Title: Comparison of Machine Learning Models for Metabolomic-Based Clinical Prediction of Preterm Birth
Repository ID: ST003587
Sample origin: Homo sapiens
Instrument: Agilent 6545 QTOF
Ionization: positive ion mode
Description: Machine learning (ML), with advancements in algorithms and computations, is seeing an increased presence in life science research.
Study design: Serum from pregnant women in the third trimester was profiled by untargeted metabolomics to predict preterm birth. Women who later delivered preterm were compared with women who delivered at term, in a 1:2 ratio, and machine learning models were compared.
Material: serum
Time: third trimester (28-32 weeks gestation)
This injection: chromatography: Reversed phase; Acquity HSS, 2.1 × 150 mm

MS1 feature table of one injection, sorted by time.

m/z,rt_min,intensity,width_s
307.114,5.72,7.3e2,4
207.158,5.73,2.9e3,3
325.158,5.73,1.2e3,7
308.184,5.73,9.3e2,3
224.185,5.73,7.1e2,3
271.151,5.73,3.1e3,7
267.156,5.73,1.4e3,6
192.066,5.73,7.2e2,4
123.057,5.73,6.9e2,3
139.112,5.74,6.6e2,5
176.071,5.74,6.5e2,3
281.170,5.74,6.0e2,5
280.165,5.74,1.6e3,4
172.206,5.74,1.4e3,5
232.094,5.74,6.5e2,4
256.123,5.76,1.5e3,6
489.161,5.76,9.3e2,6
463.249,5.77,1.1e3,11
245.174,5.77,8.9e2,3
491.158,5.77,6.6e2,7
397.145,5.77,1.8e3,6
301.118,5.77,7.4e2,4
310.200,5.78,3.3e3,4
355.125,5.78,2.0e3,3
241.140,5.78,1.1e3,14
224.126,5.78,1.0e3,4
183.077,5.78,4.3e3,3
98.984,5.78,1.5e3,3
309.225,5.78,7.8e2,6
313.125,5.78,7.5e2,9
246.094,5.79,1.0e3,3
257.098,5.79,6.7e2,12
343.135,5.80,1.2e3,3
301.161,5.80,1.2e3,11
273.166,5.80,6.5e2,4
238.141,5.81,2.1e3,4
309.129,5.81,1.6e3,6
327.176,5.81,1.3e3,4
169.086,5.81,1.0e3,14
537.323,5.82,4.1e3,8
164.071,5.82,8.4e2,3
300.216,5.82,1.3e3,3
200.128,5.83,2.5e3,3
287.146,5.83,1.8e3,10
359.007,5.83,1.2e3,3
207.098,5.83,4.0e3,10
269.098,5.83,2.4e3,5
206.115,5.83,9.1e2,3
274.140,5.83,6.5e2,7
311.145,5.84,4.7e3,3
172.028,5.84,3.1e3,5
251.088,5.84,3.1e3,9
291.119,5.84,2.2e3,4
235.092,5.84,2.1e3,5
225.110,5.84,1.6e3,4
71.085,5.84,1.6e3,4
229.077,5.84,1.0e3,4
155.038,5.84,9.3e2,4
205.083,5.85,4.5e3,4
99.080,5.85,3.9e3,4
482.189,5.85,3.6e3,3
434.158,5.85,1.9e3,3
191.128,5.85,1.8e3,3
247.086,5.85,1.7e3,3
136.056,5.85,1.5e3,5
218.087,5.85,1.3e3,3
405.205,5.85,1.2e3,3
202.113,5.85,1.1e3,2
212.098,5.85,1.0e3,4
343.066,5.85,8.5e2,4
337.093,5.85,7.7e2,3
291.051,5.85,7.5e2,4
377.046,5.85,6.9e2,5
425.211,5.85,6.4e2,3
292.070,5.85,4.1e3,4
237.109,5.85,2.7e3,6
281.098,5.85,2.1e3,4
219.098,5.85,1.6e3,7
161.064,5.85,1.6e3,5
156.068,5.85,1.2e3,4
273.109,5.85,9.3e2,3
273.070,5.85,7.6e2,3
297.169,5.85,7.4e2,5
188.000,5.86,2.2e3,5
290.043,5.86,9.1e2,5
203.104,5.86,7.5e2,7
297.061,5.86,6.0e2,4
112.990,5.87,7.7e2,6
86.517,5.87,7.0e2,6
239.088,5.87,4.1e3,11
203.065,5.87,2.0e3,3
295.114,5.87,1.0e3,4
507.276,5.87,9.4e2,8
582.352,5.87,7.4e2,7
194.088,5.88,9.4e2,3
241.104,5.88,3.4e3,4
351.134,5.88,6.5e2,3
375.234,5.89,3.2e3,8
283.151,5.89,2.9e3,4
581.349,5.89,2.7e3,7
329.192,5.89,1.6e3,6
367.133,5.89,6.8e2,4
211.095,5.89,1.9e3,6
265.103,5.89,1.1e3,4
129.090,5.90,9.6e2,3
265.140,5.90,2.3e3,11
240.128,5.90,1.1e3,6
179.599,5.90,9.3e2,3
305.134,5.90,8.6e2,4
214.075,5.90,8.0e2,3
125.095,5.90,6.9e2,4
259.151,5.91,1.8e3,4
105.051,5.92,1.5e3,4
363.272,5.92,1.0e3,2
355.125,5.93,1.9e3,3
301.117,5.93,6.7e2,4
222.146,5.94,6.9e2,4
229.141,5.94,3.5e3,3
279.156,5.94,2.1e3,11
179.104,5.95,4.4e3,4
285.166,5.95,2.7e3,4
464.190,5.95,8.9e2,3
149.059,5.95,2.5e3,4
625.375,5.95,1.8e3,7
105.033,5.95,1.1e3,3
152.016,5.96,1.2e3,4
551.301,5.96,6.7e2,9
327.176,5.97,1.7e3,4
280.189,5.97,6.1e2,3
310.200,5.98,1.3e3,4
157.122,5.98,1.2e3,3
343.171,5.98,7.7e2,9
195.099,5.99,3.6e3,4
139.112,5.99,1.6e3,4
346.195,5.99,6.2e2,2
333.143,5.99,4.6e3,3
243.156,6.00,1.7e3,7
144.138,6.00,9.7e2,4
420.263,6.00,8.5e2,9
262.140,6.00,7.8e2,5
217.081,6.00,6.9e2,7
209.078,6.01,8.9e2,5
231.099,6.02,6.8e2,8
233.114,6.02,2.3e3,5
283.114,6.02,8.3e2,5
295.151,6.03,2.7e3,5
346.196,6.03,9.3e2,5
669.401,6.03,8.6e2,8
217.046,6.04,7.9e2,3
239.028,6.04,6.0e2,4
149.023,6.04,2.1e3,4
257.135,6.04,7.4e2,8
271.150,6.05,2.5e3,6
181.122,6.05,1.1e3,4
142.122,6.05,7.5e2,7
259.093,6.05,8.6e2,3
319.114,6.05,7.6e2,8
111.080,6.07,1.3e3,4
167.106,6.07,8.0e2,4
261.109,6.08,1.7e3,5
352.172,6.08,1.4e3,3
223.093,6.08,1.4e3,7
235.130,6.09,2.3e3,11
369.150,6.09,2.2e3,7
464.289,6.09,1.4e3,8
368.208,6.09,9.4e2,8
247.129,6.09,8.0e2,5
247.153,6.09,3.1e3,4
163.567,6.09,3.1e3,4
143.054,6.09,1.8e3,4
313.161,6.09,1.7e3,8
215.059,6.09,6.4e2,3
291.117,6.10,3.6e3,4
285.100,6.10,1.6e3,4
296.182,6.10,9.2e2,4
266.129,6.10,6.1e2,1
317.192,6.10,1.0e3,4
236.126,6.11,1.5e3,2
251.124,6.11,2.3e3,10
289.140,6.11,6.2e2,6
172.133,6.13,1.0e3,4
192.099,6.13,8.8e2,4
231.060,6.13,6.1e2,4
287.146,6.13,6.0e2,4
255.120,6.14,3.4e3,3
253.140,6.14,3.3e3,8
178.086,6.14,2.2e3,4
194.115,6.14,5.9e2,4
185.117,6.15,8.9e2,4
277.103,6.15,8.1e2,4
225.109,6.15,3.9e3,4
164.107,6.15,1.2e3,4
247.092,6.15,7.6e2,7
141.554,6.16,9.2e2,3
390.221,6.16,8.2e2,8
339.176,6.17,1.1e3,9
285.096,6.18,2.0e3,3
287.182,6.18,1.4e3,6
431.223,6.18,7.5e2,6
301.161,6.18,9.3e2,7
208.094,6.19,2.9e3,4
125.096,6.19,1.1e3,3
552.342,6.19,1.1e3,9
134.546,6.19,9.2e2,4
232.989,6.19,8.4e2,3
171.101,6.19,7.0e2,5
211.093,6.20,2.7e3,4
233.076,6.20,1.4e3,4
147.080,6.20,7.4e2,6
227.059,6.20,7.3e2,4
412.234,6.20,6.2e2,8
347.158,6.20,7.4e2,4
551.339,6.21,4.8e3,8
477.265,6.21,7.6e2,9
277.140,6.22,2.0e3,35
266.143,6.22,7.2e2,6
312.178,6.22,7.3e2,4
233.114,6.23,3.5e3,8
238.107,6.23,1.2e3,4
209.078,6.23,1.1e3,5
302.231,6.24,1.0e3,3
236.128,6.24,3.1e3,3
361.218,6.24,6.5e2,4
190.122,6.24,6.4e2,4
241.140,6.25,6.3e2,7
369.150,6.25,1.3e3,4
595.364,6.26,3.6e3,8
237.109,6.26,3.4e3,4
180.048,6.26,2.4e3,4
305.135,6.26,1.6e3,5
341.192,6.26,1.3e3,4
231.098,6.27,1.4e3,7
260.125,6.27,9.5e2,3
205.131,6.29,1.1e3,4
521.291,6.29,7.0e2,10
295.073,6.29,6.5e2,4
205.083,6.29,1.9e3,4
281.171,6.30,6.6e2,6
355.171,6.30,1.1e3,5
311.182,6.30,9.3e2,10
289.101,6.31,1.1e3,5
264.156,6.31,6.1e2,4
303.119,6.32,4.6e3,4
639.391,6.32,2.6e3,9
291.119,6.32,1.7e3,5
227.127,6.32,1.5e3,7
105.033,6.32,8.8e2,3
223.093,6.32,2.3e3,5
242.175,6.33,1.7e3,3
149.059,6.33,1.1e3,5
285.166,6.33,9.3e2,5
303.083,6.33,7.6e2,4
326.981,6.34,1.1e3,3
640.394,6.34,7.4e2,8
126.549,6.34,6.7e2,5
261.109,6.34,3.6e3,4
247.093,6.34,1.3e3,4
323.145,6.34,9.6e2,13
341.155,6.34,9.2e2,6
133.064,6.34,7.2e2,3
155.107,6.34,6.4e2,6
339.177,6.35,3.4e3,4
247.130,6.35,1.1e3,5
499.250,6.35,7.9e2,4
565.317,6.35,7.2e2,9
363.215,6.36,2.1e3,3
209.114,6.37,4.0e3,5
208.075,6.37,1.8e3,3
399.176,6.37,1.3e3,3
683.416,6.38,1.3e3,8
252.156,6.39,3.6e3,3
299.145,6.39,1.5e3,5
353.202,6.39,1.2e3,9
609.343,6.39,6.0e2,10
235.094,6.39,2.6e3,4
279.156,6.39,2.3e3,13
222.146,6.40,3.5e3,9
212.164,6.40,6.6e2,3
190.086,6.40,7.6e2,3
130.065,6.40,6.7e2,3
113.560,6.40,6.1e2,3
279.119,6.41,1.1e3,11
727.442,6.41,7.3e2,7
375.216,6.42,1.4e3,9
192.107,6.42,1.4e3,14
202.082,6.42,7.0e2,4
285.130,6.43,2.9e3,4
155.038,6.43,7.6e2,4
122.096,6.44,3.4e3,5
397.229,6.45,1.3e3,9
121.089,6.45,1.1e3,4
389.250,6.45,4.2e3,7
369.151,6.45,3.4e3,4
249.109,6.45,2.1e3,5
329.155,6.45,8.8e2,8
151.111,6.45,7.2e2,16
195.099,6.46,1.0e3,5
243.156,6.46,4.1e3,3
309.129,6.46,1.0e3,6
341.192,6.47,2.0e3,3
246.242,6.48,3.0e3,3
265.103,6.48,9.2e2,13
433.276,6.48,1.7e3,8
250.141,6.50,1.9e3,5
340.208,6.50,1.2e3,4
241.104,6.50,6.8e2,5
419.743,6.50,6.0e2,5
419.242,6.52,1.1e3,8
314.231,6.52,1.1e3,5
214.143,6.52,1.4e3,4
339.176,6.53,2.4e3,7
216.195,6.53,9.6e2,3
441.255,6.53,8.8e2,7
477.302,6.54,2.6e3,8
219.174,6.54,2.4e3,4
251.161,6.55,9.6e2,7
263.088,6.55,6.3e2,4
280.188,6.56,9.4e2,5
291.119,6.57,1.5e3,4
219.098,6.57,8.9e2,5
178.099,6.57,1.6e3,3
205.122,6.58,6.3e2,4
237.145,6.58,4.6e3,7
106.065,6.58,9.8e2,4
123.092,6.58,6.8e2,9
120.080,6.59,7.3e2,4
122.096,6.59,4.1e3,5
277.176,6.59,7.9e2,3
267.120,6.60,3.8e3,5
253.140,6.60,2.6e3,6
295.151,6.61,4.9e3,4
521.328,6.61,3.5e3,9
263.124,6.61,2.5e3,7
311.109,6.61,8.5e2,4
160.112,6.61,7.7e2,3
565.354,6.61,3.5e3,9
178.122,6.61,8.9e2,3
206.117,6.61,8.2e2,4
463.269,6.61,8.1e2,8
273.109,6.61,6.1e2,5
170.575,6.62,1.7e3,3
150.062,6.62,7.8e2,4
261.169,6.62,2.5e3,3
243.158,6.62,2.2e3,3
305.134,6.63,1.9e3,4
287.182,6.63,1.3e3,4
171.138,6.63,8.9e2,4
285.165,6.63,1.5e3,10
331.208,6.64,2.0e3,7
214.143,6.64,1.7e3,3
285.130,6.66,2.1e3,4
281.135,6.66,1.5e3,6
310.198,6.66,8.6e2,4
369.141,6.66,7.9e2,4
609.380,6.66,3.5e3,8
241.177,6.68,1.3e3,3
183.101,6.69,2.5e3,15
231.099,6.69,1.2e3,4
311.145,6.69,1.2e3,8
331.150,6.69,1.2e3,4
205.083,6.71,1.2e3,18
654.409,6.71,8.0e2,8
313.161,6.71,2.4e3,5
248.128,6.72,6.8e2,4
653.406,6.72,2.9e3,8
271.114,6.72,1.9e3,5
360.211,6.72,1.6e3,9
375.233,6.73,1.8e3,5
296.154,6.73,8.4e2,6
697.432,6.74,1.6e3,9
247.130,6.76,1.3e3,8
207.098,6.76,5.9e2,6
208.133,6.76,1.8e3,4
382.224,6.77,2.1e3,9
269.171,6.77,1.3e3,4
301.161,6.77,8.0e2,7
297.130,6.78,3.4e3,4
227.126,6.78,1.1e3,5
261.109,6.79,2.7e3,4
741.458,6.79,9.2e2,8
158.153,6.79,7.0e2,4
237.109,6.79,4.0e3,8
237.145,6.79,3.1e3,4
323.181,6.79,1.6e3,5
334.236,6.79,1.5e3,4
123.081,6.80,1.5e3,18
419.260,6.80,1.1e3,5
112.059,6.80,9.3e2,3
251.124,6.80,1.9e3,5
404.237,6.81,2.2e3,9
267.120,6.81,2.0e3,4
249.145,6.82,2.2e3,4
345.188,6.82,7.2e2,5
426.250,6.82,1.9e3,8
277.103,6.82,1.5e3,3
126.549,6.82,1.3e3,4
231.099,6.82,1.1e3,4
329.192,6.82,1.0e3,8
178.122,6.82,6.3e2,4
91.007,6.82,6.0e2,48
